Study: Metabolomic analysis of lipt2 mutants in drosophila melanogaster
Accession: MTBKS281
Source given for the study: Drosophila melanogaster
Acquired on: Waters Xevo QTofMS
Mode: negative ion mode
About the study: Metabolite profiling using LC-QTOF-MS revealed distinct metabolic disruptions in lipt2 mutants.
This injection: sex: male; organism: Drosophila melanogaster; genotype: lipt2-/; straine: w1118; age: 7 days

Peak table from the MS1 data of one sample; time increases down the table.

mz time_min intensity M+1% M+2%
132.949 0.26 3.1e1 - -
116.973 0.56 3.8e1 - -
127.001 0.57 1.7e2 5 -
402.999 0.57 5.0e1 - -
132.945 0.57 2.9e1 - -
141.016 0.58 1.3e3 5 -
156.991 0.58 1.1e3 6 9
336.972 0.58 1.7e2 - -
142.975 0.58 1.3e2 - -
418.974 0.58 1.1e2 12 -
352.948 0.58 1.0e2 - -
614.928 0.58 6.2e1 18 -
338.952 0.58 5.5e1 - -
322.961 0.58 4.8e1 - -
500.973 0.58 4.7e1 - -
616.911 0.58 4.5e1 - -
306.982 0.58 3.7e1 - -
145.099 0.58 3.2e1 - -
238.994 0.59 1.5e2 - -
434.950 0.59 1.2e2 12 -
320.998 0.59 1.1e2 - -
516.955 0.59 8.1e1 - -
254.971 0.59 6.0e1 - -
532.929 0.59 5.3e1 - -
420.940 0.59 5.2e1 - -
450.922 0.59 5.0e1 - -
630.900 0.59 4.4e1 - -
404.961 0.59 3.6e1 - -
712.908 0.59 3.3e1 - -
223.019 0.60 9.0e1 - -
614.940 0.60 6.3e1 - -
305.023 0.60 4.9e1 - -
271.084 0.63 9.0e1 - -
255.112 0.63 7.9e1 - -
252.039 0.63 7.8e1 - -
353.085 0.63 3.4e1 - -
173.104 0.64 2.9e2 - -
236.064 0.65 1.5e2 - -
334.035 0.65 3.7e1 - -
222.047 0.65 3.3e1 - -
201.026 0.66 3.4e2 22 21
181.109 0.66 7.0e1 - -
299.003 0.66 6.1e1 - -
283.032 0.66 5.3e1 - -
154.062 0.68 9.8e2 9 -
347.089 0.68 8.8e1 - -
187.010 0.68 5.7e1 18 -
110.074 0.70 3.6e1 - -
152.083 0.71 2.8e2 - -
186.021 0.73 3.0e1 - -
88.041 0.74 2.5e2 - -
104.035 0.74 2.0e2 7 -
74.025 0.74 4.1e1 - -
339.065 0.75 5.5e1 - -
286.979 0.75 4.8e1 - -
127.052 0.75 4.6e1 - -
124.007 0.77 1.9e3 5 5
249.023 0.77 1.4e2 - -
146.069 0.77 6.0e1 - -
381.117 0.77 3.2e1 - -
145.062 0.78 5.5e2 - -
214.049 0.78 3.6e2 - -
304.070 0.78 2.7e2 - -
325.125 0.78 2.0e2 - -
225.064 0.78 6.6e1 - -
394.116 0.78 5.5e1 - -
298.118 0.78 4.5e1 - -
179.055 0.79 1.9e3 8 -
215.033 0.79 6.3e2 - -
101.024 0.79 4.2e2 7 -
89.025 0.79 4.0e2 4 -
71.015 0.79 3.6e2 - -
113.025 0.79 2.8e2 - -
217.032 0.79 2.5e2 - -
268.104 0.79 2.2e2 10 -
119.035 0.79 2.1e2 - -
143.035 0.79 1.8e2 6 -
239.077 0.79 1.6e2 - -
181.067 0.79 9.0e1 - -
359.123 0.79 7.5e1 - -
344.104 0.80 3.8e2 - -
149.045 0.80 6.0e1 - -
164.038 0.81 3.7e2 - -
556.168 0.81 6.8e1 - -
487.173 0.81 5.4e1 - -
376.102 0.82 1.9e3 - -
466.122 0.82 1.9e2 17 -
753.217 0.82 1.4e2 - -
157.036 0.82 6.0e1 - -
430.160 0.82 4.3e1 - -
718.219 0.84 8.9e2 35 -
341.109 0.84 7.1e2 14 -
161.045 0.84 3.8e2 - -
506.156 0.84 1.6e2 - -
401.130 0.84 1.5e2 - -
379.086 0.84 1.3e2 - -
684.230 0.84 8.7e1 - -
114.056 0.85 1.2e3 8 -
294.120 0.85 1.7e2 - -
378.096 0.85 1.2e2 - -
457.177 0.85 7.8e1 - -
281.087 0.85 6.0e1 - -
880.269 0.87 6.4e1 - -
848.273 0.87 5.2e1 - -
584.196 0.87 4.3e1 - -
503.164 0.88 4.1e2 - -
563.186 0.88 3.3e2 24 6
242.081 0.88 2.7e2 10 -
168.044 0.88 2.6e2 - -
725.240 0.88 1.4e2 36 -
806.235 0.88 9.0e1 - -
549.171 0.88 8.4e1 - -
78.961 0.88 6.7e1 - -
827.248 0.88 4.3e1 42 -
665.217 0.89 3.2e2 27 -
140.012 0.89 2.8e2 - -
539.141 0.89 2.5e2 26 43
701.194 0.89 1.1e2 - -
711.221 0.89 4.0e1 - -
228.068 0.89 3.9e1 - -
703.194 0.89 3.8e1 - -
661.172 0.89 3.2e1 - -
201.026 0.91 5.3e1 - -
218.034 0.91 4.0e1 26 -
226.993 0.92 3.3e1 - -
217.007 0.94 8.5e1 - -
116.071 0.94 7.0e1 - -
215.114 0.94 4.3e1 - -
148.044 1.13 6.2e1 - -
201.023 1.13 2.9e1 - -
156.991 1.14 2.7e2 - -
70.948 1.14 3.7e1 - -
72.944 1.17 2.9e1 - -
118.921 1.21 6.1e1 - -
127.002 1.31 4.1e1 - -
168.043 1.42 2.0e2 - -
242.080 1.43 1.6e2 11 -
218.033 1.43 4.7e1 - -
140.012 1.49 1.9e2 - -
78.960 1.49 3.5e1 - -
217.005 1.61 9.8e1 - -
217.002 1.64 7.7e1 - -
180.067 1.65 8.3e1 - -
127.001 1.65 4.3e1 - -
158.990 1.71 3.0e1 - -
142.975 1.77 6.6e1 - -
130.087 1.82 1.0e2 6 -
118.921 1.85 4.4e1 - -
315.082 1.91 4.3e1 - -
146.045 1.92 1.7e3 7 -
128.035 1.92 2.0e2 9 -
331.056 1.92 1.4e2 - -
369.013 1.92 3.8e1 - -
102.056 1.95 7.0e1 - -
132.030 1.95 5.4e1 - -
333.059 1.96 5.2e1 - -
217.003 2.27 5.8e1 - -
158.987 2.27 3.1e1 - -
141.016 2.33 1.6e2 - -
118.919 2.35 7.5e1 - -
127.000 2.37 4.9e1 - -
195.049 2.61 1.2e3 11 3
135.028 2.61 3.3e1 - -
564.789 2.61 3.0e1 - -
96.969 2.62 1.9e3 - -
194.944 2.62 1.3e3 - -
176.934 2.62 9.3e2 - -
292.922 2.62 3.6e2 - -
78.960 2.62 2.6e2 - -
330.875 2.62 1.3e2 - -
232.899 2.62 1.2e2 - -
390.897 2.62 1.2e2 - -
526.832 2.62 5.3e1 - -
293.024 2.62 4.7e1 - -
624.802 2.62 4.4e1 - -
129.018 2.62 4.3e1 - -
214.890 2.62 4.1e1 - -
98.973 2.62 2.9e1 - -
158.924 2.62 2.9e1 - -
196.950 2.63 3.8e1 - -
232.903 2.65 1.1e2 - -
228.992 2.65 3.5e1 - -
193.034 2.66 1.1e2 - -
226.995 2.66 1.1e2 - -
118.919 2.66 5.0e1 - -
134.896 2.66 4.4e1 - -
178.969 2.66 3.9e1 - -
134.943 2.66 3.9e1 - -
228.996 2.67 5.8e1 - -
173.008 2.67 4.7e1 - -
132.946 2.68 1.2e2 - -
170.902 2.70 5.0e1 - -
134.944 2.70 3.4e1 - -
72.944 2.74 5.9e1 - -
70.947 2.75 8.0e1 - -
200.095 2.75 3.6e1 - -
202.095 2.77 2.9e1 - -
108.903 2.81 3.4e1 - -
183.015 2.88 6.4e2 8 2
226.996 2.88 1.1e2 - -
139.025 2.88 4.8e1 - -
96.020 2.88 3.1e1 - -
335.048 2.89 4.5e1 - -
228.992 2.89 3.4e1 - -
259.021 2.93 4.4e2 6 -
217.004 2.95 4.5e1 - -
112.987 3.07 2.9e1 - -
99.008 3.08 3.8e1 - -
141.016 3.09 1.3e2 - -
217.002 3.11 4.8e1 - -
127.001 3.11 4.5e1 7 -
142.975 3.14 7.3e1 - -
289.032 3.23 9.5e1 - -
118.921 3.24 5.0e1 - -
259.022 3.28 2.1e2 - -
244.940 3.33 6.3e1 - -
515.031 3.33 4.3e1 - -
171.004 3.35 3.0e3 5 2
343.020 3.35 6.7e2 - -
78.959 3.35 1.6e2 - -
380.975 3.35 9.2e1 - -
268.986 3.35 4.6e1 - -
118.921 3.37 3.8e1 - -
134.894 3.39 3.6e1 - -
70.947 3.40 8.2e1 - -
72.945 3.43 7.1e1 - -
236.078 3.43 6.6e1 - -
200.097 3.44 5.8e1 - -
108.903 3.44 3.8e1 - -
103.002 3.49 3.1e1 - -
193.035 3.50 1.3e2 - -
132.948 3.50 3.1e1 - -
142.975 3.54 5.6e1 - -
236.078 3.57 3.2e1 - -
186.046 3.59 4.6e1 - -
89.024 3.60 1.1e3 5 -
187.041 3.60 1.9e2 - -
162.958 3.60 2.9e1 - -
142.973 3.67 5.3e1 - -
303.055 3.68 2.9e1 - -
118.924 3.70 3.2e1 - -
267.074 3.71 1.6e2 - -
179.055 3.73 9.0e1 - -
236.082 3.87 4.1e1 - -
142.975 3.91 7.2e1 - -
229.011 3.94 4.7e1 - -
110.900 3.95 2.9e1 - -
127.001 3.96 4.9e1 - -
174.099 4.02 4.1e2 - -
217.048 4.03 4.6e1 - -
200.099 4.16 3.5e1 - -
70.947 4.20 7.1e1 - -
132.948 4.20 3.6e1 - -
200.094 4.22 4.3e1 - -
147.065 4.23 2.0e2 - -
129.054 4.23 3.2e1 - -
128.035 4.24 1.3e2 - -
108.903 4.27 3.8e1 - -
132.946 4.33 3.5e1 - -
142.976 4.34 6.7e1 - -
133.050 4.36 1.2e2 - -
147.066 4.40 3.2e1 - -
200.099 4.42 3.5e1 - -
158.986 4.44 3.7e1 - -
132.950 4.47 2.9e1 - -
217.004 4.49 8.2e1 - -
147.067 4.55 4.7e1 13 -
147.063 4.56 3.9e1 - -
217.002 4.62 7.4e1 15 -
158.991 4.65 3.9e1 - -
132.947 4.66 3.3e1 - -
118.924 4.69 3.6e1 - -
184.986 4.93 2.9e1 - -
87.008 4.94 6.2e2 4 -
158.988 4.97 3.3e1 - -
142.973 5.01 6.5e1 - -
145.049 5.04 1.2e2 - -
217.000 5.04 6.4e1 - -
118.926 5.07 3.2e1 - -
108.904 5.12 3.2e1 - -
147.065 5.22 6.0e2 8 1
132.946 5.27 3.3e1 - -
158.990 5.29 4.1e1 - -
133.050 5.35 7.0e2 - -
323.027 5.38 8.3e1 - -
158.987 5.38 3.0e1 - -
266.090 5.40 7.8e1 - -
326.112 5.41 1.4e2 16 -
302.065 5.42 1.6e2 15 -
134.049 5.42 7.6e1 - -
312.094 5.43 5.8e1 - -
217.003 5.45 8.1e1 - -
217.001 5.50 5.8e1 - -
108.903 5.54 2.9e1 - -
118.928 5.58 2.9e1 - -
132.946 5.70 2.9e1 - -
158.986 5.73 3.8e1 - -
203.082 5.77 3.8e1 - -
190.016 5.78 3.7e1 - -
117.018 5.90 1.3e3 6 -
73.030 5.90 1.7e2 - -
362.047 5.90 7.7e1 - -
99.009 5.91 4.3e1 - -
119.032 5.92 3.6e1 - -
362.052 5.94 9.2e1 - -
87.045 5.94 5.4e1 - -
347.039 6.00 1.6e2 14 -
132.946 6.09 3.2e1 - -
236.077 6.12 8.0e1 - -
158.986 6.14 3.1e1 - -
217.004 6.22 7.3e1 - -
158.990 6.29 3.5e1 - -
190.017 6.35 3.4e1 - -
662.101 6.38 3.2e2 28 -
541.049 6.38 3.1e1 - -
112.040 6.39 6.9e1 - -
576.031 6.39 3.3e1 - -
698.083 6.40 4.8e1 - -
220.083 6.44 4.7e2 12 -
217.001 6.56 6.8e1 - -
195.813 6.57 4.5e1 - -
199.807 6.58 3.0e1 - -
115.003 6.60 3.0e2 6 -
133.013 6.61 1.5e3 6 2
197.809 6.63 4.9e1 - -
194.081 6.64 3.7e1 - -
192.065 6.66 5.8e1 - -
195.809 6.67 4.2e1 - -
113.024 6.75 1.2e2 - -
122.027 6.75 2.9e1 - -
147.028 6.77 1.7e3 6 -
129.018 6.77 5.9e2 7 -
101.024 6.80 3.9e1 - -
158.992 6.85 3.4e1 - -
132.946 6.89 2.9e1 - -
158.989 6.91 3.5e1 - -
161.045 6.94 1.5e2 14 -
346.055 6.96 2.2e3 14 -
693.122 6.96 4.2e2 24 8
444.033 6.96 1.2e2 11 -
731.081 6.96 9.7e1 - -
428.062 6.96 3.2e1 - -
732.073 6.96 3.0e1 - -
184.059 7.08 7.0e1 - -
158.992 7.08 4.0e1 - -
130.048 7.17 3.2e1 - -
174.039 7.19 1.4e3 9 2
114.018 7.19 7.5e1 - -
130.053 7.19 4.3e1 - -
158.990 7.19 3.6e1 - -
156.029 7.20 2.9e1 - -
132.946 7.27 3.0e1 - -
217.005 7.28 5.7e1 - -
126.999 7.31 6.2e1 - -
188.056 7.36 2.4e2 - -
224.053 7.36 3.2e1 - -
366.947 7.38 5.5e1 - -
145.013 7.40 3.2e3 6 -
101.024 7.40 1.6e3 5 1
328.991 7.40 1.4e2 - -
182.970 7.40 1.1e2 - -
199.804 7.40 4.6e1 - -
199.807 7.41 4.8e1 - -
166.995 7.41 4.7e1 - -
117.019 7.43 8.8e1 - -
127.002 7.45 4.7e1 - -
218.103 7.48 6.5e2 11 -
254.079 7.48 1.2e2 12 31
115.003 7.54 3.7e2 7 -
71.014 7.54 3.3e1 - -
217.004 7.55 6.0e1 - -
112.985 7.59 3.1e1 - -
158.988 7.62 4.3e1 - -
87.044 7.63 3.0e1 - -
534.125 7.71 1.0e2 - -
534.117 7.73 1.0e2 - -
246.062 7.73 7.3e1 - -
214.032 7.73 3.7e1 - -
184.061 7.73 3.0e1 - -
228.051 7.75 1.1e2 - -
191.090 7.76 4.8e1 - -
142.972 7.78 7.4e1 - -
124.008 7.83 8.9e1 - -
338.985 7.83 5.7e1 - -
319.983 7.83 5.6e1 - -
282.029 7.84 1.2e2 - -
96.960 7.86 1.5e2 - -
87.045 7.86 8.0e1 8 -
131.032 7.86 7.8e1 8 -
131.035 7.87 8.0e1 8 -
688.056 7.90 1.7e2 - -
726.012 7.90 4.4e1 - -
191.091 7.99 4.9e1 - -
145.047 7.99 4.5e1 - -
145.050 8.00 4.0e1 - -
217.004 8.04 5.4e1 - -
128.955 8.12 3.0e1 - -
218.065 8.18 3.9e1 - -
603.002 8.25 7.9e1 - -
565.047 8.26 3.3e2 15 2
